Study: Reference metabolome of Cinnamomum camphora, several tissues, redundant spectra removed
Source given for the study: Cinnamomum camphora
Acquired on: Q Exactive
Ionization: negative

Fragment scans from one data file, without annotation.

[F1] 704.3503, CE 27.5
MAJOR, > 40 %: 61.987

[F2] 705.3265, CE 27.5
MAJOR, > 40 %: 61.987 223.133
MODERATE, 10–40 %: 209.118 227.129 459.226 705.320
MINOR, ≤ 10 %: 59.012 71.012 79.956 80.964 89.023 97.028 101.023 125.023 137.023 163.112 195.138 197.117 205.123 211.134 225.113 253.092

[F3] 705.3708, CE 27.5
MAJOR, > 40 %: 59.013 61.987 209.118 627.375
MODERATE, 10–40 %: 71.013 83.049 85.028 101.023 127.039 227.129 601.395 687.397
MINOR, ≤ 10 %: 73.028 89.023 111.044 113.023 125.023 129.055 161.045 210.122 253.093 628.379

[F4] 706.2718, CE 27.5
MAJOR, > 40 %: 61.987
MODERATE, 10–40 %: 643.276
MINOR, ≤ 10 %: 59.013 109.028 137.024 145.029 165.018 205.051 644.280

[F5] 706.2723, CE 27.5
MAJOR, > 40 %: 61.987
MODERATE, 10–40 %: 643.276
MINOR, ≤ 10 %: 59.012 71.013 109.029 123.044 137.023 165.018 205.050 644.280

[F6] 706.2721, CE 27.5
MAJOR, > 40 %: 61.987
MINOR, ≤ 10 %: 643.276

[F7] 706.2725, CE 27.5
MAJOR, > 40 %: 61.987
MINOR, ≤ 10 %: 59.013 71.013 123.044 153.055 643.276

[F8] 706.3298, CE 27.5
MAJOR, > 40 %: 61.987

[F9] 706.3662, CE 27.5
MAJOR, > 40 %: 61.987

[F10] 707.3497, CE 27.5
MAJOR, > 40 %: 291.197
MODERATE, 10–40 %: 59.013 61.987 71.013 89.023 101.023 111.080 397.135 415.145
MINOR, ≤ 10 %: 72.992 73.028 85.028 87.008 113.023 119.034 125.024 143.034 161.045 179.056 195.138 235.082 292.200

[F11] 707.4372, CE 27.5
MAJOR, > 40 %: 211.133 277.217
MINOR, ≤ 10 %: 59.012 71.012 78.958 101.023 109.064 152.994 183.138 207.102 212.136 225.113 235.082 253.093 278.220 447.222 453.154

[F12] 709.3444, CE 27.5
MAJOR, > 40 %: 160.016 175.039 533.297 709.344
MODERATE, 10–40 %: 59.013 61.987 71.013 125.023 132.021 134.036 161.023 193.050 209.118 371.244 534.300
MINOR, ≤ 10 %: 88.987 89.023 101.023 145.028 171.102 227.129 353.233

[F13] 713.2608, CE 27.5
MAJOR, > 40 %: 134.036 713.260
MODERATE, 10–40 %: 133.029 135.044 160.016 161.024 175.039 179.034 193.050
MINOR, ≤ 10 %: 61.987 117.034 119.049 121.029 132.021 137.023 147.044 149.060 178.026 201.113 207.066 383.149 537.214

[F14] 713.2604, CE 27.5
MAJOR, > 40 %: 134.036 713.260
MODERATE, 10–40 %: 133.029 135.044 160.016 161.023 175.039 179.034 193.050 201.113 293.212
MINOR, ≤ 10 %: 61.987 117.033 119.049 132.021 137.023 147.045 149.060 178.026 207.066 253.092 537.214

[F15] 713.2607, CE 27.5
MAJOR, > 40 %: 134.036 713.260
MODERATE, 10–40 %: 61.987 133.029 135.045 137.024 160.016 161.024 175.039 179.034 193.050
MINOR, ≤ 10 %: 59.012 89.023 117.033 125.024 132.021 139.039 147.044 149.060 178.027 289.072 543.197

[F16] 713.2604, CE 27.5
MAJOR, > 40 %: 241.050 256.074 271.097
MODERATE, 10–40 %: 213.055 441.155
MINOR, ≤ 10 %: 61.987 71.013 96.992 115.003 134.036 185.060 195.044 207.102 212.047 214.059 223.040 224.047 242.054 257.079 272.101 343.155 442.158

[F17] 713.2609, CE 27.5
MAJOR, > 40 %: 241.050 256.074 271.098
MODERATE, 10–40 %: 213.055 441.156
MINOR, ≤ 10 %: 61.987 71.013 96.992 115.002 134.036 185.060 195.044 207.103 212.047 223.040 224.047 242.054 257.078 272.101 343.155 442.159 713.257

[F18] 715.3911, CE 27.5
MAJOR, > 40 %: 357.264
MODERATE, 10–40 %: 161.024 162.031 339.254 357.119 358.268
MINOR, ≤ 10 %: 59.013 61.987 71.013 89.023 101.023 117.034 121.028 138.031 145.029 177.055 185.118 195.066 213.077 327.254 373.259 399.275

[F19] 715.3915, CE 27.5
MAJOR, > 40 %: 178.026 193.050
MODERATE, 10–40 %: 61.987 150.031 165.055 341.270 357.264 359.280 715.392
MINOR, ≤ 10 %: 59.013 71.013 108.021 123.008 123.044 161.045 179.029 194.054 195.066 327.252 360.284 373.297 401.291

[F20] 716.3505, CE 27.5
MAJOR, > 40 %: 61.987
MINOR, ≤ 10 %: 123.044 153.055

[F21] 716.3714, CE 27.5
MAJOR, > 40 %: 61.987

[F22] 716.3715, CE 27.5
MAJOR, > 40 %: 61.987

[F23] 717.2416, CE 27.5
MAJOR, > 40 %: 59.013 717.242
MODERATE, 10–40 %: 496.139 567.187 599.215 657.220
MINOR, ≤ 10 %: 61.987 481.119 497.145 510.154 511.162 512.168 513.176 544.162 570.176 571.182 589.194 598.206 600.217 602.167 625.194 658.223

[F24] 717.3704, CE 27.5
MAJOR, > 40 %: 61.987 209.118 211.134
MODERATE, 10–40 %: 75.008 227.128
MINOR, ≤ 10 %: 59.012 71.013 83.012 83.049 88.987 89.023 101.023 116.927 123.044 153.055 163.112 183.139 210.121 211.154 253.093 445.206 447.223

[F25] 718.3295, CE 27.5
MAJOR, > 40 %: 61.987

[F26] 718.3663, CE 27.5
MAJOR, > 40 %: 61.987
MINOR, ≤ 10 %: 123.044 153.055

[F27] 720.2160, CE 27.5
MAJOR, > 40 %: 61.987
MINOR, ≤ 10 %: 59.013

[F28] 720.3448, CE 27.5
MAJOR, > 40 %: 61.987

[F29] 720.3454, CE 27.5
MAJOR, > 40 %: 61.987

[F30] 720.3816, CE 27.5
MAJOR, > 40 %: 61.987
MINOR, ≤ 10 %: 123.044 153.055

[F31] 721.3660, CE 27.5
MAJOR, > 40 %: 61.987 209.118
MODERATE, 10–40 %: 71.013 207.102 225.113
MINOR, ≤ 10 %: 59.013 83.049 101.023 109.065 113.023 116.927 123.044 163.112 171.102 181.122 199.133 201.113 227.129 243.123 253.092 461.201 689.339

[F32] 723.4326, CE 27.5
MAJOR, > 40 %: 209.118 277.217
MINOR, ≤ 10 %: 59.013 71.013 83.049 163.112 165.128 210.121 227.128 253.093 278.221

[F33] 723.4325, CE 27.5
MAJOR, > 40 %: 209.118 277.217
MODERATE, 10–40 %: 278.221
MINOR, ≤ 10 %: 59.013 71.013 83.049 89.023 101.023 163.112 210.121 227.129 235.082 253.093

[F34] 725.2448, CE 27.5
MAJOR, > 40 %: 136.016 151.039 190.026 205.050 367.103
MODERATE, 10–40 %: 61.987 149.023 160.016 164.047 175.003 175.039 223.061 337.093 357.135 725.243
MINOR, ≤ 10 %: 71.013 132.021 134.036 193.050 206.054 343.119 368.107

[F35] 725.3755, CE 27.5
MAJOR, > 40 %: 197.118 223.134
MODERATE, 10–40 %: 59.013 195.139 309.207 459.223
MINOR, ≤ 10 %: 71.012 89.023 101.023 113.023 167.107 169.123 179.143 198.121 205.123 224.137 235.082 253.093 291.197 433.207

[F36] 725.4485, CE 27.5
MAJOR, > 40 %: 145.029 221.154 236.105 285.040 286.044 287.046 293.176
MODERATE, 10–40 %: 117.034 119.049 146.032 163.039 187.039 220.147 227.035 229.052 255.030 256.033 257.038 284.032 437.125 438.127 439.130

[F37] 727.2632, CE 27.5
MAJOR, > 40 %: 175.003 190.027 205.050 697.251 709.250
MODERATE, 10–40 %: 61.987 149.024 160.016 161.024 164.047 175.039 176.010 191.033 223.061 289.072 503.194 698.253 710.252
MINOR, ≤ 10 %: 71.012 119.013 121.029 125.024

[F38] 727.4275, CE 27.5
MAJOR, > 40 %: 171.102 277.217
MODERATE, 10–40 %: 59.013
MINOR, ≤ 10 %: 101.023 172.105 235.082 253.093 278.221

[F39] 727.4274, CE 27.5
MAJOR, > 40 %: 171.102 277.217
MODERATE, 10–40 %: 59.013
MINOR, ≤ 10 %: 172.105 253.093 278.221 407.191

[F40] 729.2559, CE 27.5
MAJOR, > 40 %: 125.023 161.024 441.192 559.197
MODERATE, 10–40 %: 57.033 61.987 83.013 109.028 123.044 137.023 149.024 151.039 165.019 177.018 203.071 205.050 277.145 289.072 357.266 577.207
MINOR, ≤ 10 %: 163.039 560.200

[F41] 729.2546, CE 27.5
MAJOR, > 40 %: 61.987 125.023 137.023 277.145 289.072
MODERATE, 10–40 %: 83.013 109.028 123.044 151.039 161.024 163.039 175.039 203.071 205.050 245.082 315.087 407.077 439.176 451.104 559.197 577.208 729.265

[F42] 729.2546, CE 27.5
MAJOR, > 40 %: 61.987 125.023 161.024 277.144 289.072
MODERATE, 10–40 %: 83.013 109.028 123.044 137.024 151.039 163.039 175.039 193.050 203.071 205.050 245.082 315.088 439.176 451.104 559.198 577.208 729.260

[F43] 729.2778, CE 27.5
MAJOR, > 40 %: 136.016 151.039 166.026 181.050 387.145
MODERATE, 10–40 %: 59.013 61.987 71.013 89.023 101.023 119.034 125.024 137.024 151.003 161.023 179.055 193.050 289.072 357.097 357.135 372.121 729.267

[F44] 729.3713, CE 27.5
MAJOR, > 40 %: 209.118 223.134
MODERATE, 10–40 %: 59.012 61.987 201.113 205.123 227.128 253.092 459.224
MINOR, ≤ 10 %: 71.013 83.049 85.028 88.987 89.023 101.023 113.024 125.023 195.139 210.122 224.137 235.082 309.208

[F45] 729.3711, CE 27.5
MAJOR, > 40 %: 209.118 223.133
MODERATE, 10–40 %: 61.987 201.113 227.128 253.092
MINOR, ≤ 10 %: 59.013 71.013 83.049 88.987 89.023 101.023 125.024 163.112 165.127 195.139 197.117 205.123 210.121 227.071 309.207 445.207

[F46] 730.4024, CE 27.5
MAJOR, > 40 %: 61.987

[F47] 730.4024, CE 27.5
MAJOR, > 40 %: 61.987

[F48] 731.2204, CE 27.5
MAJOR, > 40 %: 88.987
MODERATE, 10–40 %: 60.992 89.023 481.153 555.189 556.191 659.237
MINOR, ≤ 10 %: 61.987 87.008 88.003 467.137 482.157 497.184 514.150 515.154 540.165 572.152 573.159 660.239

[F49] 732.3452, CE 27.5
MAJOR, > 40 %: 61.987

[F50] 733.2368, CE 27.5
MAJOR, > 40 %: 614.202 615.206
MODERATE, 10–40 %: 457.189 473.183 511.161 512.133 526.149 527.156 646.192
MINOR, ≤ 10 %: 59.013 455.174 474.156 485.184 496.140 513.138 528.165 583.184 599.219 616.209 647.194 673.218 733.241

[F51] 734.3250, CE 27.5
MAJOR, > 40 %: 61.987

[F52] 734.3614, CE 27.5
MAJOR, > 40 %: 61.987
MINOR, ≤ 10 %: 123.044 153.055 373.260 671.365

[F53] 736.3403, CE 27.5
MAJOR, > 40 %: 61.987

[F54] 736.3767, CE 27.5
MAJOR, > 40 %: 61.987
MINOR, ≤ 10 %: 123.044 153.055 375.275 673.379

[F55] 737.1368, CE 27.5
MAJOR, > 40 %: 151.003 178.998 419.041 575.083 737.137
MODERATE, 10–40 %: 61.987 107.013 125.024 137.024 193.014 229.051 350.043 351.051 363.052 391.047 409.055 420.043 557.074 569.094 576.086 581.090 599.104

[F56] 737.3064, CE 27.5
MAJOR, > 40 %: 80.964 737.306
MODERATE, 10–40 %: 61.987 79.956 94.980 164.985 225.007
MINOR, ≤ 10 %: 71.013 78.985 85.028 87.008 96.959 101.023 106.980 122.975 125.023 134.975 148.990 152.985 206.996 209.118 509.170

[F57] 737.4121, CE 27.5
MAJOR, > 40 %: 197.118 737.412
MODERATE, 10–40 %: 61.987 277.217
MINOR, ≤ 10 %: 59.013 69.033 71.012 89.023 101.023 125.096 151.112 153.127 161.096 169.122 179.107 198.121 223.097 225.113 241.108 253.093 278.220 477.198

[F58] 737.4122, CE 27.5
MAJOR, > 40 %: 197.118 277.217 737.412
MINOR, ≤ 10 %: 59.013 61.987 69.033 71.013 73.028 85.028 89.023 101.023 113.023 151.112 161.096 169.123 179.107 198.121 207.102 253.093 278.220 279.233 293.211

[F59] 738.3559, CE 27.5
MAJOR, > 40 %: 61.987

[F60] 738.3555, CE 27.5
MAJOR, > 40 %: 61.987
MINOR, ≤ 10 %: 209.118
